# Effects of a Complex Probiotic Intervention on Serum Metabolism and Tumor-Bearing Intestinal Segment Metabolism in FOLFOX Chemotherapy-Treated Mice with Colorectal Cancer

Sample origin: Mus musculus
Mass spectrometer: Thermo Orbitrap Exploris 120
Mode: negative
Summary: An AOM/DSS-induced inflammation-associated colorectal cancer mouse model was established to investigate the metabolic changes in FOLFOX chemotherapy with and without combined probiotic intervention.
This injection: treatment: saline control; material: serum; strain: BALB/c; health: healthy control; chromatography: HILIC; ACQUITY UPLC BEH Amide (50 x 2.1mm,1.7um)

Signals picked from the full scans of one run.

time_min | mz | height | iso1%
0.09 | 360.945 | 2.2e4 | -
0.11 | 816.573 | 2.3e4 | -
0.13 | 368.911 | 2.4e4 | -
0.13 | 169.086 | 2.3e4 | -
0.13 | 331.900 | 2.0e4 | -
0.13 | 158.939 | 2.0e4 | -
0.15 | 228.931 | 2.1e4 | -
0.17 | 226.083 | 2.1e4 | -
0.18 | 248.972 | 2.4e5 | -
0.22 | 368.974 | 1.7e6 | -
0.22 | 73.029 | 1.1e6 | -
0.24 | 253.017 | 1.3e6 | -
0.24 | 275.022 | 1.1e6 | -
0.25 | 294.004 | 1.9e6 | -
0.25 | 261.006 | 1.3e6 | -
0.29 | 116.928 | 1.7e6 | -
0.31 | 749.529 | 1.5e6 | -
0.31 | 151.039 | 9.9e5 | -
0.33 | 110.975 | 1.8e6 | -
0.33 | 845.561 | 1.7e6 | -
0.34 | 1014.803 | 1.9e6 | -
0.34 | 296.267 | 6.7e5 | -
0.35 | 431.300 | 1.8e6 | -
0.35 | 365.266 | 1.2e6 | -
0.35 | 1114.835 | 1.1e6 | -
0.35 | 377.209 | 9.7e5 | -
0.35 | 353.208 | 9.7e5 | -
0.35 | 325.182 | 7.1e5 | -
0.36 | 1112.821 | 1.4e6 | -
0.36 | 423.219 | 9.6e5 | -
0.36 | 148.972 | 9.0e5 | -
0.37 | 649.446 | 1.7e6 | -
0.37 | 599.442 | 1.6e6 | -
0.37 | 653.452 | 1.6e6 | -
0.37 | 119.975 | 1.2e6 | -
0.37 | 279.109 | 6.4e5 | -
0.38 | 325.216 | 1.8e6 | -
0.38 | 645.425 | 1.3e6 | -
0.40 | 133.991 | 1.0e6 | -
0.40 | 349.202 | 9.3e5 | -
0.41 | 327.289 | 1.5e6 | -
0.41 | 159.064 | 5.8e5 | -
0.42 | 116.928 | 1.3e6 | -
0.42 | 857.511 | 1.3e6 | -
0.42 | 881.514 | 1.2e6 | -
0.42 | 155.107 | 1.0e6 | -
0.42 | 98.170 | 1.0e6 | -
0.42 | 899.528 | 8.5e5 | -
0.42 | 205.159 | 7.1e5 | -
0.42 | 445.189 | 7.0e5 | -
0.42 | 257.211 | 5.8e5 | -
0.42 | 311.167 | 4.4e5 | -
0.43 | 531.439 | 1.7e6 | 56
0.43 | 505.424 | 1.5e6 | -
0.43 | 263.164 | 1.4e6 | -
0.43 | 499.377 | 1.3e6 | 43
0.43 | 309.205 | 1.2e6 | -
0.43 | 529.424 | 1.2e6 | -
0.43 | 101.060 | 1.1e6 | -
0.43 | 315.195 | 9.2e5 | -
0.43 | 901.541 | 8.5e5 | -
0.43 | 433.330 | 7.8e5 | -
0.43 | 479.409 | 7.6e5 | -
0.43 | 579.438 | 7.1e5 | -
0.43 | 620.451 | 7.0e5 | -
0.43 | 527.408 | 3.6e5 | -
0.44 | 621.429 | 2.0e6 | -
0.44 | 279.159 | 1.9e6 | -
0.44 | 555.439 | 1.9e6 | 38
0.44 | 475.377 | 1.6e6 | 38
0.44 | 445.330 | 1.5e6 | -
0.44 | 167.107 | 1.0e6 | -
0.44 | 267.159 | 9.4e5 | -
0.44 | 795.560 | 5.5e5 | -
0.45 | 190.948 | 2.1e6 | -
0.45 | 443.173 | 1.7e6 | -
0.45 | 196.028 | 1.4e6 | -
0.45 | 769.544 | 6.6e5 | -
0.45 | 144.961 | 5.9e5 | -
0.45 | 870.677 | 5.3e5 | -
0.45 | 763.556 | 5.3e5 | -
0.45 | 789.609 | 3.8e5 | -
0.45 | 865.640 | 3.4e5 | -
0.45 | 172.087 | 2.1e5 | -
0.46 | 377.059 | 1.9e6 | -
0.46 | 429.299 | 1.9e6 | -
0.46 | 419.315 | 9.3e5 | -
0.46 | 751.575 | 7.3e5 | -
0.46 | 782.485 | 5.3e5 | -
0.46 | 284.960 | 4.0e5 | -
0.46 | 525.287 | 3.9e5 | -
0.46 | 286.958 | 3.8e5 | -
0.47 | 379.057 | 2.0e6 | -
0.47 | 959.609 | 1.8e6 | 63
0.47 | 215.164 | 1.8e6 | -
0.47 | 357.154 | 1.8e6 | -
0.47 | 987.639 | 1.7e6 | 61
0.47 | 449.149 | 1.7e6 | 25
0.47 | 725.554 | 1.6e6 | 44
0.47 | 160.842 | 1.3e6 | -
0.47 | 271.976 | 1.3e6 | -
0.47 | 174.055 | 1.2e6 | -
0.47 | 184.822 | 1.2e6 | -
0.47 | 178.843 | 1.2e6 | -
0.47 | 840.493 | 1.1e6 | 39
0.47 | 180.841 | 1.1e6 | -
0.47 | 697.523 | 1.0e6 | -
0.47 | 180.826 | 1.0e6 | -
0.47 | 142.917 | 8.8e5 | -
0.47 | 162.840 | 8.5e5 | -
0.47 | 242.048 | 6.9e5 | -
0.47 | 233.931 | 6.8e5 | -
0.47 | 395.161 | 6.8e5 | -
0.47 | 783.479 | 6.8e5 | 52
0.47 | 140.919 | 6.7e5 | -
0.47 | 513.068 | 6.6e5 | -
0.47 | 1011.639 | 6.3e5 | -
0.47 | 695.508 | 6.3e5 | -
0.47 | 393.162 | 6.2e5 | -
0.47 | 224.032 | 6.1e5 | -
0.47 | 153.019 | 5.8e5 | -
0.47 | 983.607 | 5.2e5 | -
0.47 | 904.616 | 4.9e5 | -
0.47 | 71.050 | 2.7e5 | -
0.48 | 129.091 | 1.9e6 | -
0.48 | 890.507 | 1.0e6 | -
0.48 | 888.507 | 8.8e5 | 61
0.48 | 860.478 | 7.9e5 | 52
0.48 | 284.053 | 7.8e5 | -
0.48 | 451.378 | 7.3e5 | -
0.48 | 711.538 | 6.9e5 | -
0.48 | 140.986 | 6.0e5 | -
0.48 | 243.043 | 5.9e5 | -
0.48 | 393.299 | 5.5e5 | -
0.48 | 886.477 | 4.8e5 | -
0.48 | 141.091 | 4.0e5 | -
0.48 | 985.621 | 4.0e5 | -
0.48 | 241.966 | 3.9e5 | -
0.48 | 340.079 | 3.7e5 | -
0.48 | 240.006 | 3.4e5 | -
0.48 | 248.091 | 2.9e5 | -
0.48 | 1007.608 | 2.9e5 | 75
0.49 | 311.221 | 1.9e6 | 21
0.49 | 423.237 | 1.5e6 | -
0.49 | 871.688 | 1.4e6 | 50
0.49 | 258.963 | 1.2e6 | -
0.49 | 872.592 | 9.6e5 | -
0.49 | 900.630 | 8.5e5 | 58
0.49 | 219.174 | 4.5e5 | -
0.49 | 884.478 | 4.5e5 | -
0.49 | 553.288 | 4.1e5 | -
0.49 | 222.764 | 3.1e5 | -
0.49 | 208.064 | 2.8e5 | -
0.49 | 283.255 | 2.7e5 | -
0.49 | 857.672 | 2.2e5 | -
0.49 | 747.563 | 2.1e5 | -
0.51 | 473.362 | 1.6e6 | -
0.51 | 333.206 | 1.3e6 | 20
0.51 | 273.974 | 1.2e6 | -
0.51 | 496.272 | 1.1e6 | 33
0.51 | 256.965 | 1.1e6 | -
0.51 | 207.102 | 1.1e6 | -
0.51 | 846.575 | 9.6e5 | -
0.51 | 869.672 | 8.0e5 | -
0.51 | 417.299 | 5.5e5 | -
0.51 | 896.596 | 3.6e5 | -
0.51 | 759.563 | 3.5e5 | -
0.51 | 210.007 | 3.3e5 | -
0.51 | 453.393 | 2.3e5 | -
0.51 | 582.381 | 2.2e5 | -
0.52 | 207.050 | 7.4e5 | -
0.52 | 159.102 | 7.0e5 | -
0.52 | 156.990 | 6.2e5 | -
0.52 | 822.568 | 4.2e5 | -
0.52 | 169.849 | 3.8e5 | -
0.52 | 924.627 | 3.2e5 | -
0.52 | 926.606 | 3.0e5 | -
0.52 | 178.050 | 2.9e5 | -
0.52 | 249.112 | 2.8e5 | -
0.52 | 151.947 | 2.7e5 | -
0.52 | 783.518 | 2.7e5 | -
0.52 | 156.045 | 2.6e5 | -
0.53 | 217.002 | 9.2e5 | -
0.53 | 295.154 | 5.4e5 | -
0.53 | 172.957 | 5.3e5 | -
0.53 | 531.299 | 4.3e5 | -
0.53 | 76.970 | 3.5e5 | -
0.53 | 227.164 | 3.4e5 | -
0.53 | 167.851 | 3.0e5 | -
0.53 | 308.097 | 2.9e5 | -
0.53 | 224.762 | 2.3e5 | -
0.54 | 151.051 | 2.0e6 | -
0.54 | 913.575 | 8.6e5 | -
0.54 | 164.034 | 7.2e5 | -
0.54 | 271.100 | 5.1e5 | -
0.54 | 227.128 | 4.5e5 | -
0.54 | 437.362 | 2.6e5 | -
0.55 | 147.029 | 1.1e6 | -
0.55 | 896.584 | 9.5e5 | -
0.55 | 180.033 | 7.9e5 | -
0.55 | 211.071 | 6.3e5 | -
0.55 | 255.087 | 5.4e5 | -
0.55 | 457.330 | 4.7e5 | -
0.55 | 950.606 | 4.1e5 | -
0.55 | 80.965 | 2.1e5 | -
0.56 | 788.557 | 1.2e6 | -
0.56 | 293.086 | 1.1e6 | -
0.56 | 249.076 | 6.1e5 | -
0.56 | 307.201 | 5.4e5 | -
0.56 | 365.180 | 5.3e5 | -
0.56 | 377.268 | 4.8e5 | -
0.56 | 833.619 | 4.7e5 | -
0.56 | 154.947 | 4.5e5 | -
0.56 | 336.147 | 3.8e5 | -
0.56 | 89.286 | 3.8e5 | -
0.56 | 175.097 | 3.3e5 | -
0.56 | 187.097 | 3.1e5 | -
0.56 | 520.245 | 3.0e5 | -
0.56 | 97.040 | 2.7e5 | -
0.56 | 592.464 | 2.2e5 | -
0.56 | 109.040 | 1.9e5 | -
0.57 | 96.175 | 2.1e6 | -
0.57 | 537.414 | 2.0e6 | 33
0.57 | 952.587 | 1.6e6 | 63
0.57 | 86.172 | 1.4e6 | -
0.57 | 770.509 | 1.3e6 | 60
0.57 | 764.556 | 1.2e6 | -
0.57 | 794.564 | 9.6e5 | -
0.57 | 563.429 | 9.3e5 | 31
0.57 | 593.476 | 8.9e5 | 42
0.57 | 982.640 | 6.8e5 | -
0.57 | 201.112 | 6.6e5 | -
0.57 | 89.399 | 6.5e5 | -
0.57 | 431.190 | 6.1e5 | -
0.57 | 86.508 | 6.1e5 | -
0.57 | 862.555 | 5.9e5 | -
0.57 | 943.594 | 5.3e5 | -
0.57 | 145.086 | 5.1e5 | -
0.57 | 85.836 | 4.5e5 | -
0.57 | 834.632 | 4.4e5 | -
0.57 | 307.102 | 3.9e5 | -
0.57 | 589.444 | 3.5e5 | -
0.57 | 89.510 | 3.4e5 | -
0.58 | 575.466 | 1.9e6 | 40
0.58 | 924.556 | 1.9e6 | 49
0.58 | 86.284 | 1.9e6 | -
0.58 | 80.279 | 1.8e6 | -
0.58 | 762.541 | 1.8e6 | 38
0.58 | 954.603 | 1.7e6 | 53
0.58 | 838.556 | 1.7e6 | 51
0.58 | 83.057 | 1.5e6 | -
0.58 | 930.603 | 1.3e6 | 52
0.58 | 926.568 | 1.3e6 | -
0.58 | 958.634 | 1.1e6 | 33
0.58 | 83.505 | 1.1e6 | -
0.58 | 766.570 | 9.9e5 | -
0.58 | 86.396 | 9.2e5 | -
0.58 | 579.497 | 8.9e5 | 55
0.58 | 80.390 | 8.2e5 | -
0.58 | 744.494 | 7.8e5 | -
0.58 | 549.450 | 6.9e5 | -
0.58 | 262.143 | 6.5e5 | -
0.58 | 529.329 | 6.4e5 | -
0.58 | 939.567 | 5.9e5 | -
0.58 | 547.434 | 5.9e5 | -
0.58 | 86.732 | 5.5e5 | -
0.58 | 83.281 | 5.3e5 | -
0.58 | 969.612 | 4.8e5 | -
0.58 | 194.048 | 4.1e5 | -
0.58 | 86.620 | 3.8e5 | -
0.58 | 552.469 | 2.8e5 | -
0.59 | 93.621 | 1.7e6 | -
0.59 | 301.103 | 1.7e6 | -
0.59 | 732.493 | 1.5e6 | -
0.59 | 720.494 | 1.3e6 | 40
0.59 | 83.170 | 1.1e6 | -
0.59 | 786.503 | 1.0e6 | 54
0.59 | 83.618 | 9.6e5 | -
0.59 | 93.733 | 8.9e5 | -
0.59 | 734.509 | 8.3e5 | 49
0.59 | 522.422 | 6.2e5 | -
0.59 | 239.058 | 2.6e5 | -
0.60 | 519.403 | 1.4e6 | -
0.60 | 465.357 | 1.1e6 | -
0.60 | 327.107 | 7.3e5 | -
0.60 | 533.382 | 6.7e5 | -
0.60 | 240.159 | 5.9e5 | -
0.60 | 565.444 | 5.9e5 | -
0.60 | 267.071 | 5.2e5 | -
0.60 | 150.063 | 4.4e5 | -
0.60 | 694.478 | 4.2e5 | -
0.62 | 90.954 | 1.9e6 | -
0.62 | 91.066 | 1.0e6 | -
0.62 | 799.557 | 9.7e5 | -
0.62 | 397.330 | 7.7e5 | -
0.62 | 343.102 | 5.9e5 | -
0.62 | 204.145 | 4.2e5 | -
0.62 | 279.071 | 2.9e5 | -
0.63 | 166.050 | 7.1e5 | -
0.63 | 795.546 | 4.0e5 | -
0.63 | 254.175 | 3.8e5 | -
0.64 | 449.362 | 1.6e6 | 39
0.64 | 507.222 | 1.4e6 | -
0.64 | 142.060 | 1.3e6 | -
0.64 | 161.998 | 1.1e6 | -
0.64 | 85.171 | 1.0e6 | -
0.64 | 228.159 | 1.0e6 | -
0.64 | 80.951 | 9.8e5 | -
0.64 | 239.128 | 9.5e5 | -
0.64 | 944.581 | 9.5e5 | -
0.64 | 241.071 | 8.8e5 | -
0.64 | 696.494 | 8.6e5 | -
0.64 | 918.566 | 8.0e5 | -
0.64 | 777.524 | 7.3e5 | -
0.64 | 82.056 | 7.3e5 | -
0.64 | 712.525 | 6.7e5 | -
0.64 | 145.050 | 6.6e5 | -
0.64 | 784.618 | 6.3e5 | -
0.64 | 904.588 | 6.3e5 | 88
0.64 | 474.365 | 6.2e5 | -
0.64 | 90.950 | 5.3e5 | -
0.64 | 84.723 | 5.3e5 | -
0.64 | 710.509 | 5.2e5 | -
0.64 | 902.570 | 5.0e5 | -
0.64 | 85.282 | 4.9e5 | -
0.64 | 80.727 | 4.5e5 | -
0.64 | 810.630 | 3.8e5 | -
0.64 | 545.419 | 3.7e5 | -
0.64 | 157.123 | 2.8e5 | -
0.65 | 906.606 | 1.7e6 | 57
0.65 | 521.419 | 1.6e6 | -
0.65 | 892.552 | 1.5e6 | -
0.65 | 107.050 | 1.5e6 | -
0.65 | 756.550 | 1.4e6 | 47
0.65 | 335.221 | 1.3e6 | -
0.65 | 79.390 | 1.3e6 | -
0.65 | 327.231 | 1.3e6 | -
0.65 | 770.567 | 1.3e6 | 65
0.65 | 266.138 | 1.1e6 | -
0.65 | 389.268 | 1.1e6 | -
0.65 | 82.616 | 1.0e6 | -
0.65 | 329.232 | 9.0e5 | -
0.65 | 227.201 | 8.4e5 | -
0.65 | 175.024 | 8.2e5 | -
0.65 | 517.387 | 7.9e5 | -
0.65 | 287.006 | 7.9e5 | -
0.65 | 523.435 | 7.5e5 | -
0.65 | 712.489 | 7.4e5 | -
0.65 | 876.556 | 7.3e5 | 85
0.65 | 491.372 | 7.2e5 | -
0.65 | 147.044 | 7.1e5 | -
0.65 | 252.159 | 7.1e5 | -
0.65 | 299.221 | 6.8e5 | -
0.65 | 916.555 | 6.7e5 | 49
0.65 | 199.133 | 6.6e5 | -
0.65 | 435.346 | 6.5e5 | -
0.65 | 421.331 | 6.5e5 | -
0.65 | 520.406 | 6.3e5 | -
0.65 | 86.024 | 6.0e5 | -
0.65 | 153.019 | 5.9e5 | -
0.65 | 551.466 | 5.6e5 | -
0.65 | 297.206 | 5.5e5 | -
0.65 | 88.064 | 5.2e5 | -
0.65 | 417.299 | 5.0e5 | -
0.65 | 269.247 | 4.8e5 | -
0.65 | 304.235 | 4.8e5 | -
0.65 | 327.216 | 4.8e5 | -
0.65 | 277.216 | 4.7e5 | -
0.65 | 449.325 | 4.2e5 | -
0.65 | 288.126 | 3.9e5 | -
0.65 | 443.314 | 3.4e5 | -
0.65 | 250.144 | 2.8e5 | -
0.65 | 98.024 | 2.8e5 | -
0.65 | 103.040 | 2.7e5 | -
0.66 | 201.149 | 2.0e6 | -
0.66 | 349.149 | 1.9e6 | -
0.66 | 509.237 | 1.7e6 | 32
0.66 | 349.237 | 1.7e6 | -
0.66 | 283.190 | 1.5e6 | -
0.66 | 226.144 | 1.4e6 | -
0.66 | 245.117 | 1.2e6 | -
0.66 | 101.060 | 1.1e6 | -
0.66 | 366.118 | 1.1e6 | -
0.66 | 157.086 | 1.1e6 | -
0.66 | 471.346 | 9.2e5 | -
0.66 | 945.631 | 8.9e5 | -
0.66 | 407.278 | 7.9e5 | -
0.66 | 493.387 | 6.6e5 | -
0.66 | 214.144 | 6.3e5 | -
0.66 | 461.327 | 6.2e5 | -
0.66 | 132.074 | 6.1e5 | -
0.66 | 512.264 | 5.2e5 | -
0.66 | 859.531 | 4.9e5 | -
0.66 | 269.174 | 4.9e5 | -
0.66 | 351.216 | 4.6e5 | -
0.66 | 427.195 | 4.4e5 | -
0.66 | 365.268 | 4.1e5 | -
0.66 | 311.167 | 4.1e5 | -
0.66 | 105.019 | 4.0e5 | -
0.66 | 325.183 | 4.0e5 | -
